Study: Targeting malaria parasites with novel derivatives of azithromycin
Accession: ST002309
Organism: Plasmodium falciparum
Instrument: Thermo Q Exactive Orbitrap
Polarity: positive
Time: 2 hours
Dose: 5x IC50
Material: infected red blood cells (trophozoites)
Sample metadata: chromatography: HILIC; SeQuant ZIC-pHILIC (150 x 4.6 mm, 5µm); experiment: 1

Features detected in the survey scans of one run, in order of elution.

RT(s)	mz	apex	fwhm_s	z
976	227.206	2.7e4	11	-
976	340.419	2.5e4	15	-
977	261.037	8.1e4	16	-
977	243.026	5.4e4	22	-
977	762.756	4.2e4	12	-
978	185.116	1.2e5	32	-
978	250.118	5.1e4	42	-
978	352.700	3.9e4	11	-
978	738.623	3.4e4	8	-
978	143.154	3.3e4	11	-
978	784.737	3.1e4	13	-
978	958.708	2.7e4	12	-
978	212.016	2.6e4	19	-
979	298.993	9.7e4	13	-
979	453.292	6.0e4	210	-
979	262.151	5.5e4	18	-
979	1094.640	3.5e4	12	-
980	468.825	9.0e4	26	-
980	340.225	8.1e4	366	-
980	542.221	6.4e4	15	-
980	566.803	6.3e4	21	-
980	456.351	5.8e4	29	-
980	898.687	4.3e4	11	-
980	528.188	3.9e4	12	-
980	462.350	3.9e4	17	-
981	370.850	1.3e5	29	-
981	452.852	4.9e4	18	-
981	354.875	4.7e4	22	-
981	686.760	4.1e4	9	-
981	274.871	3.4e4	10	-
981	218.150	3.3e4	18	-
981	308.075	3.0e4	14	-
981	317.171	3.0e4	7	-
981	1034.620	2.9e4	13	-
982	329.004	1.2e5	13	-
982	246.156	7.6e4	21	-
982	702.735	6.7e4	15	-
982	362.155	6.4e4	11	-
982	838.666	6.3e4	20	-
982	340.203	4.6e4	48	-
